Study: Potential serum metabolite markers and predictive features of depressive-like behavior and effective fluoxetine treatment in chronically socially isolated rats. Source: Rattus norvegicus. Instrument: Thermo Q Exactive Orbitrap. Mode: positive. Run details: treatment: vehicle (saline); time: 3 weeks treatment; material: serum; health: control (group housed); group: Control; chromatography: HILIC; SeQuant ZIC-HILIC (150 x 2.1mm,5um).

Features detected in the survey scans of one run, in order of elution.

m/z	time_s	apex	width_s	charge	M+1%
188.2005	265	2.9e5	13	-	-
256.2626	265	2.7e5	17	-	-
235.0892	265	1.8e5	26	-	-
180.0473	265	9.2e4	20	-	-
462.4132	265	8.9e4	16	-	-
74.0591	265	8.8e4	13	-	-
251.0766	265	8.5e4	13	-	-
233.1122	265	7.6e4	20	-	-
242.0114	265	7.1e4	17	-	-
363.9590	265	6.3e4	16	-	-
253.0482	265	5.9e4	13	-	-
68.8181	265	5.3e4	13	-	-
220.0815	265	3.5e4	23	-	-
131.0727	265	2.8e4	20	-	-
178.1335	268	4.6e5	13	-	-
68.5672	268	2.9e5	16	-	-
132.0442	268	1.8e5	20	-	-
244.2630	268	1.3e5	16	-	-
236.0217	268	1.2e5	20	-	-
244.2267	268	1.0e5	26	-	-
83.0515	268	8.3e4	26	-	-
414.3356	268	8.0e4	20	-	-
229.1182	268	7.5e4	20	-	-
265.1284	268	6.5e4	16	-	-
247.0381	268	6.0e4	16	-	-
83.0399	268	5.4e4	39	-	-
217.0564	268	5.2e4	13	-	-
212.2362	268	5.1e4	13	-	-
86.0234	268	4.3e4	49	-	-
202.1433	268	3.5e4	20	-	-
211.1076	268	3.3e4	73	-	-
124.0999	268	2.9e4	26	-	-
131.0895	268	2.9e4	83	-	-
334.2942	272	1.0e6	20	1	17
400.1147	272	7.3e5	49	1	20
449.2458	272	1.6e5	16	1	30
260.2577	272	1.1e5	13	-	-
423.1940	272	7.9e4	16	-	-
336.1097	272	6.3e4	10	-	-
267.1335	272	4.2e4	36	-	-
133.0629	272	2.3e4	59	-	-
434.3829	275	2.3e5	20	1	35
329.1092	275	1.8e5	23	-	-
279.1153	275	1.3e5	13	-	-
134.0536	275	1.0e5	16	-	-
480.2765	275	8.4e4	23	1	32
228.2320	275	7.5e4	16	-	-
196.1692	275	7.5e4	20	-	-
600.3724	275	7.2e4	20	-	-
227.1383	275	6.2e4	26	-	-
418.3156	275	5.4e4	10	-	-
862.6211	275	3.6e4	13	-	-
163.0614	275	2.6e4	49	-	-
139.0496	278	1.0e6	13	-	-
239.1204	278	2.7e5	16	1	12
268.1032	278	2.4e5	16	-	-
150.1274	278	1.9e5	16	-	-
106.0650	278	1.7e5	20	-	-
138.1275	278	1.7e5	20	1	11
134.0652	278	1.2e5	20	-	-
83.0682	278	8.3e4	56	-	-
61.5596	278	5.6e4	10	-	-
134.0645	278	5.1e4	26	-	-
278.0317	278	4.8e4	20	-	-
317.1849	278	4.6e4	20	-	-
404.1273	278	4.4e4	16	-	-
183.0683	278	3.8e4	20	-	-
163.1226	278	3.6e4	16	-	-
117.0571	278	3.1e4	30	-	-
713.0951	278	2.7e4	13	-	-
175.0862	282	7.7e5	23	1	11
248.0693	282	6.1e5	23	1	8
151.0863	282	5.1e5	23	1	8
136.0390	282	3.5e5	13	1	10
708.1404	282	3.3e5	16	1	30
374.2890	282	3.2e5	16	-	-
478.1049	282	3.1e5	16	1	18
231.0427	282	2.2e5	20	-	-
118.0649	282	2.1e5	23	-	-
312.1292	282	2.1e5	16	1	20
498.2870	282	2.0e5	23	1	30
515.3136	282	1.6e5	26	1	28
151.1226	282	1.3e5	20	-	-
461.0782	282	1.0e5	13	-	-
180.0876	282	9.8e4	16	-	-
462.2659	282	8.7e4	23	-	-
135.0570	282	5.7e4	20	-	-
253.0244	282	4.6e4	26	-	-
157.0757	282	4.2e4	20	-	-
230.2112	282	3.5e4	26	-	-
403.1338	282	2.6e4	16	-	-
194.0923	282	2.4e4	16	-	-
144.9819	285	1.7e6	49	-	-
406.3515	285	1.3e6	16	1	21
154.0495	285	1.9e5	20	-	-
232.2264	285	1.6e5	13	-	-
234.0060	285	1.4e5	20	-	-
131.0449	285	8.0e4	16	-	-
251.0321	285	7.0e4	20	-	-
215.9956	285	6.7e4	23	-	-
